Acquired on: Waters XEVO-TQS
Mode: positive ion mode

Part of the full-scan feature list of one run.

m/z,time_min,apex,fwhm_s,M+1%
149.272,3.44,1.8e6,6,-
103.892,3.44,1.6e6,12,-
66.769,3.44,1.6e6,16,-
83.987,3.46,3.4e6,20,-
192.731,3.46,2.4e6,22,-
81.811,3.46,2.1e6,26,-
137.623,3.46,1.8e6,10,-
83.539,3.46,1.7e6,14,-
81.555,3.46,1.6e6,8,-
81.683,3.46,1.5e6,5,-
148.568,3.48,2.7e6,18,-
121.878,3.48,2.6e6,27,-
176.858,3.48,2.4e6,15,-
94.484,3.48,2.2e6,59,-
111.957,3.48,2.1e6,7,-
121.942,3.48,2.1e6,26,-
96.532,3.49,3.0e6,23,-
93.075,3.49,2.4e6,14,-
176.986,3.49,2.4e6,51,-
113.301,3.49,2.3e6,33,-
157.977,3.49,1.9e6,8,-
93.139,3.49,1.7e6,9,-
80.466,3.49,1.4e6,9,-
148.824,3.51,3.3e6,34,-
119.254,3.51,2.9e6,47,-
99.284,3.51,2.5e6,31,-
112.085,3.51,2.4e6,14,-
133.143,3.51,2.3e6,66,-
120.214,3.51,2.0e6,8,-
114.005,3.51,1.6e6,8,-
60.945,3.51,1.6e6,17,-
159.065,3.51,1.3e6,6,-
178.074,3.53,2.6e6,20,-
80.978,3.53,2.3e6,14,-
112.213,3.53,2.2e6,7,-
67.985,3.53,2.0e6,9,-
72.018,3.53,1.9e6,8,-
180.506,3.53,1.9e6,11,-
152.536,3.53,1.6e6,6,-
87.955,3.53,1.4e6,7,-
57.169,3.54,2.9e6,31,-
133.079,3.54,2.7e6,75,-
157.657,3.54,1.9e6,6,-
67.153,3.54,1.9e6,10,-
179.354,3.54,1.8e6,7,-
72.210,3.54,1.7e6,10,-
81.939,3.54,1.5e6,12,-
196.828,3.54,1.4e6,7,-
117.013,3.56,4.8e6,110,-
132.567,3.56,3.1e6,8,-
74.002,3.56,1.8e6,11,-
60.369,3.56,1.8e6,25,-
67.729,3.56,1.4e6,27,-
112.021,3.58,2.7e6,37,-
134.807,3.58,2.2e6,11,-
122.902,3.58,2.0e6,11,-
70.802,3.58,1.9e6,8,-
90.771,3.58,1.9e6,15,-
111.573,3.58,1.5e6,7,-
157.913,3.58,1.4e6,11,-
122.198,3.58,1.3e6,14,-
116.885,3.59,5.2e6,56,-
161.369,3.59,2.8e6,61,-
176.794,3.59,2.0e6,12,-
66.833,3.59,1.9e6,9,-
123.094,3.59,1.5e6,7,-
135.895,3.59,1.3e6,15,-
132.887,3.61,2.8e6,45,-
95.572,3.61,2.5e6,32,-
82.131,3.61,2.4e6,20,-
148.504,3.61,2.3e6,43,-
116.437,3.61,2.0e6,7,-
71.570,3.61,1.9e6,12,-
176.538,3.61,1.9e6,17,-
152.920,3.61,1.8e6,10,-
81.875,3.63,2.2e6,40,-
71.954,3.63,2.2e6,20,-
56.529,3.63,2.1e6,34,-
58.449,3.63,2.0e6,28,-
148.440,3.63,1.8e6,15,-
173.978,3.64,1.9e6,6,-
99.860,3.64,1.6e6,9,-
180.698,3.66,2.8e6,23,-
218.782,3.66,2.0e6,8,-
73.874,3.66,1.8e6,12,-
72.146,3.66,1.8e6,11,-
112.533,3.66,1.8e6,7,-
88.019,3.66,1.7e6,11,-
279.650,3.66,1.5e6,12,-
177.306,3.66,1.5e6,13,-
97.492,3.68,2.5e6,15,-
280.226,3.68,2.3e6,20,-
157.849,3.68,2.2e6,17,-
134.935,3.68,2.0e6,19,-
86.995,3.68,2.0e6,16,-
88.083,3.68,1.9e6,8,-
103.892,3.68,1.9e6,7,-
195.868,3.68,1.8e6,11,-
88.147,3.68,1.2e6,7,-
158.169,3.69,2.1e6,11,-
135.639,3.69,1.9e6,9,-
60.817,3.69,1.7e6,14,-
87.827,3.69,1.6e6,9,-
100.180,3.69,1.4e6,7,-
73.938,3.71,2.5e6,41,-
73.810,3.71,2.4e6,89,-
74.130,3.71,2.2e6,12,-
73.618,3.71,2.2e6,8,-
66.961,3.71,1.8e6,13,-
67.217,3.71,1.8e6,11,-
67.921,3.71,1.6e6,12,-
98.324,3.73,2.9e6,9,-
192.539,3.73,2.1e6,15,-
152.536,3.73,2.1e6,13,-
280.098,3.73,2.1e6,9,-
72.082,3.73,2.0e6,9,-
92.755,3.73,2.0e6,11,-
132.631,3.73,2.0e6,23,-
81.747,3.73,1.8e6,15,-
196.572,3.73,1.8e6,6,-
125.334,3.73,1.7e6,20,-
218.846,3.73,1.7e6,23,-
74.194,3.74,2.6e6,36,-
176.602,3.74,2.1e6,16,-
112.213,3.74,2.1e6,12,-
119.894,3.74,1.8e6,8,-
66.513,3.74,1.7e6,12,-
87.955,3.74,1.6e6,11,-
117.205,3.76,5.0e6,38,-
125.270,3.76,2.6e6,26,-
120.022,3.76,2.2e6,8,-
157.977,3.76,2.2e6,10,-
123.670,3.78,2.3e6,12,-
59.409,3.78,1.9e6,14,-
158.041,3.78,1.9e6,25,-
152.984,3.79,2.8e6,31,-
112.661,3.79,2.8e6,4,-
80.722,3.79,2.6e6,155,-
81.939,3.79,2.2e6,16,-
161.817,3.79,1.8e6,11,-
161.113,3.81,6.2e6,118,-
180.890,3.81,3.8e6,51,-
148.504,3.81,2.6e6,39,-
154.520,3.81,2.6e6,45,-
109.589,3.81,2.3e6,10,-
279.586,3.81,2.1e6,17,-
279.778,3.81,2.0e6,10,-
219.102,3.81,1.9e6,33,-
179.418,3.81,1.9e6,6,-
218.654,3.81,1.6e6,15,-
110.293,3.81,1.6e6,12,-
173.658,3.81,1.5e6,6,-
116.949,3.83,5.4e6,56,-
67.025,3.83,2.2e6,30,-
111.637,3.83,2.0e6,21,-
60.369,3.83,1.8e6,5,-
134.743,3.83,1.7e6,7,-
61.009,3.83,1.5e6,9,-
87.699,3.83,1.4e6,7,-
70.802,3.83,1.4e6,7,-
118.742,3.84,4.0e6,18,-
116.565,3.84,3.8e6,57,-
80.914,3.84,3.6e6,28,-
148.696,3.84,2.9e6,61,-
71.954,3.84,2.4e6,41,-
83.539,3.84,2.2e6,14,-
82.067,3.84,2.1e6,22,-
132.567,3.84,1.8e6,15,-
71.634,3.84,1.8e6,24,-
181.211,3.86,2.5e6,13,-
121.686,3.86,2.0e6,13,-
71.570,3.86,1.9e6,20,-
157.721,3.86,1.8e6,19,-
81.555,3.86,1.8e6,10,-
121.622,3.86,1.5e6,12,-
116.629,3.88,5.1e6,20,-
72.082,3.88,2.8e6,21,-
110.165,3.88,2.7e6,15,-
81.234,3.88,2.5e6,23,-
157.913,3.88,2.2e6,6,-
121.814,3.89,2.4e6,13,-
112.533,3.89,2.3e6,13,-
82.003,3.89,2.3e6,28,-
80.594,3.89,2.1e6,29,-
153.112,3.89,1.8e6,15,-
150.040,3.89,1.7e6,12,-
196.764,3.89,1.7e6,5,-
86.867,3.89,1.6e6,15,-
82.259,3.89,1.6e6,18,-
160.857,3.91,6.3e6,78,-
280.034,3.91,2.6e6,33,-
136.407,3.91,1.9e6,7,-
87.827,3.91,1.7e6,7,-
161.305,3.93,3.5e6,19,-
104.020,3.93,3.1e6,38,-
120.150,3.93,2.0e6,17,-
160.409,3.93,1.9e6,10,-
72.146,3.93,1.8e6,11,-
152.792,3.93,1.7e6,4,-
85.971,3.93,1.4e6,8,-
131.030,3.93,1.3e6,5,-
84.051,3.94,2.8e6,22,-
179.354,3.94,2.0e6,16,-
97.492,3.94,1.7e6,7,-
152.728,3.94,1.4e6,5,-
134.871,3.94,1.4e6,8,-
279.714,3.96,2.6e6,28,-
218.782,3.96,2.4e6,15,-
181.146,3.98,2.5e6,67,-
135.063,3.98,2.4e6,9,-
57.489,3.98,2.3e6,8,-
60.945,3.98,1.8e6,10,-
56.465,3.98,1.7e6,16,-
161.241,3.99,4.5e6,77,-
121.878,3.99,2.7e6,15,-
74.066,3.99,2.4e6,66,-
57.233,3.99,2.3e6,42,-
157.593,3.99,1.9e6,8,-
104.212,3.99,1.5e6,6,-
58.321,4.01,3.2e6,42,-
149.144,4.01,2.6e6,64,-
112.661,4.01,2.5e6,11,-
112.213,4.01,2.2e6,11,-
67.985,4.01,1.9e6,13,-
112.469,4.01,1.6e6,14,-
120.214,4.03,2.6e6,8,-
67.793,4.03,2.3e6,14,-
176.666,4.03,2.3e6,28,-
176.794,4.03,2.3e6,35,-
279.650,4.03,2.2e6,21,-
73.554,4.03,1.7e6,16,-
72.274,4.03,1.5e6,14,-
177.114,4.04,2.4e6,104,-
153.176,4.04,2.1e6,17,-
58.449,4.04,2.0e6,14,-
82.131,4.04,1.9e6,20,-
67.601,4.04,1.9e6,8,-
196.956,4.04,1.9e6,14,-
158.169,4.04,1.7e6,8,-
70.354,4.04,1.6e6,5,-
137.431,4.06,2.6e6,13,-
121.558,4.06,2.2e6,4,-
149.208,4.06,2.2e6,59,-
173.722,4.06,2.1e6,6,-
180.570,4.06,2.0e6,11,-
82.195,4.06,1.8e6,14,-
88.147,4.06,1.5e6,25,-
88.019,4.08,1.7e6,5,-
117.077,4.09,5.3e6,58,-
176.858,4.09,2.4e6,30,-
136.407,4.09,2.1e6,7,-
121.622,4.09,1.9e6,10,-
86.035,4.09,1.9e6,10,-
180.378,4.09,1.6e6,9,-
74.258,4.11,2.0e6,25,-
67.153,4.11,2.0e6,20,-
137.815,4.11,1.5e6,12,-
103.572,4.11,1.2e6,9,-
59.473,4.13,6.6e6,10,-
96.276,4.13,3.0e6,29,-
154.456,4.13,2.3e6,12,-
71.058,4.13,2.0e6,15,-
67.025,4.13,1.8e6,16,-
279.586,4.13,1.6e6,10,-
135.575,4.13,1.5e6,6,-
235.935,4.14,3.8e6,14,-
235.679,4.14,2.9e6,33,-
235.615,4.14,2.4e6,19,-
60.369,4.14,2.3e6,17,-
120.022,4.14,2.1e6,13,-
219.230,4.14,1.9e6,13,-
81.747,4.14,1.8e6,16,-
74.130,4.14,1.7e6,14,-
67.921,4.16,2.6e6,13,-
148.632,4.16,2.4e6,26,-
109.525,4.16,2.0e6,13,-
155.288,4.16,1.9e6,18,-
92.883,4.16,1.6e6,14,-
154.776,4.18,2.4e6,15,-
84.179,4.18,2.3e6,15,-
67.729,4.18,2.1e6,14,-
73.618,4.18,1.8e6,12,-
136.023,4.18,1.5e6,8,-
155.160,4.19,3.4e6,32,-
69.266,4.19,2.8e6,24,-
236.191,4.19,2.7e6,17,-
122.966,4.19,2.7e6,10,-
158.041,4.19,2.2e6,17,-
71.698,4.19,2.0e6,41,-
103.892,4.19,2.0e6,21,-
68.177,4.19,2.0e6,18,-
68.113,4.19,1.6e6,11,-
97.364,4.19,1.5e6,9,-
192.667,4.21,3.7e6,61,-
119.318,4.21,3.2e6,11,-
139.351,4.21,2.3e6,25,-
80.594,4.21,2.1e6,7,-
181.211,4.21,2.0e6,9,-
157.657,4.21,1.6e6,6,-
161.177,4.23,5.8e6,31,-
160.665,4.23,5.5e6,59,-
58.129,4.23,5.1e6,46,-
56.273,4.23,3.4e6,75,-
71.890,4.23,2.5e6,28,-
219.102,4.23,2.0e6,12,-
71.826,4.23,1.7e6,19,-
192.987,4.24,4.3e6,54,-
180.570,4.24,2.8e6,13,-
83.603,4.24,2.7e6,12,-
152.920,4.24,2.5e6,8,-
58.449,4.24,2.2e6,10,-
152.856,4.24,2.1e6,23,-
87.827,4.24,2.0e6,12,-
82.515,4.24,1.9e6,19,-
66.897,4.24,1.8e6,12,-
111.637,4.24,1.7e6,9,-
85.203,4.24,1.6e6,6,-
180.698,4.26,2.8e6,18,-
236.319,4.26,2.8e6,14,-
73.746,4.26,2.4e6,37,-
235.551,4.26,2.3e6,11,-
164.953,4.26,2.2e6,5,-
180.506,4.26,1.8e6,6,-
153.112,4.26,1.8e6,6,-
103.828,4.26,1.8e6,13,-
66.641,4.26,1.8e6,7,-
160.729,4.28,6.3e6,20,-
116.501,4.28,3.5e6,8,-
178.458,4.28,2.9e6,24,-
82.259,4.28,2.3e6,10,-
192.475,4.28,1.7e6,6,-
70.866,4.28,1.5e6,9,-
97.428,4.28,1.4e6,8,-
160.921,4.29,6.1e6,43,-
279.458,4.29,3.5e6,32,-
180.954,4.29,3.1e6,70,-
80.786,4.29,3.1e6,39,-
235.743,4.29,2.6e6,19,-
67.793,4.29,2.5e6,10,-
97.492,4.29,2.4e6,18,-
84.755,4.29,2.3e6,10,-
57.489,4.29,2.2e6,17,-
235.999,4.31,2.5e6,23,-
113.301,4.31,2.4e6,43,-
122.710,4.31,1.8e6,11,-
193.307,4.33,3.2e6,52,-
104.148,4.33,2.9e6,49,-
67.857,4.33,2.3e6,22,-
236.255,4.33,2.3e6,26,-
85.907,4.33,2.1e6,12,-
123.030,4.33,2.0e6,12,-
280.098,4.33,1.9e6,10,-
73.554,4.33,1.7e6,6,-
160.537,4.34,4.5e6,45,-
160.473,4.34,4.5e6,40,-
236.063,4.34,3.1e6,34,-
235.871,4.34,3.0e6,41,-
84.947,4.34,2.4e6,6,-
218.910,4.34,2.2e6,11,-
135.767,4.34,1.9e6,8,-
153.176,4.34,1.6e6,10,-
161.049,4.36,5.8e6,101,-
193.051,4.36,4.3e6,22,-
81.619,4.36,2.5e6,19,-
193.691,4.36,2.4e6,12,-
83.283,4.36,2.2e6,8,-
95.316,4.36,2.1e6,74,-
57.233,4.36,2.0e6,10,-
278.370,4.38,5.8e6,4,-
123.542,4.38,3.5e6,32,-
135.959,4.38,2.7e6,14,-
153.048,4.38,2.7e6,6,-
138.199,4.38,2.6e6,8,-
122.774,4.38,2.4e6,7,-
134.935,4.38,2.4e6,7,-
118.549,4.38,2.3e6,12,-
364.841,4.38,1.8e6,10,-
73.874,4.39,3.0e6,39,-
279.842,4.39,2.9e6,17,-
194.204,4.39,2.8e6,8,-
235.807,4.39,2.8e6,28,-
119.766,4.39,2.6e6,18,-
364.521,4.39,2.5e6,7,-
152.984,4.39,2.3e6,16,-
123.158,4.39,2.3e6,11,-
137.815,4.39,2.2e6,6,-
136.151,4.39,1.9e6,7,-
84.307,4.39,1.3e6,6,-
193.115,4.41,4.0e6,53,-
180.442,4.41,2.5e6,10,-
152.728,4.41,2.5e6,11,-
174.938,4.41,2.0e6,8,-
135.127,4.41,1.8e6,18,-
154.712,4.43,3.0e6,36,-
181.146,4.43,2.6e6,8,-
82.003,4.43,2.1e6,32,-
364.585,4.43,2.0e6,5,-
103.764,4.43,1.9e6,18,-
73.682,4.43,1.9e6,6,-
113.877,4.43,1.7e6,10,-
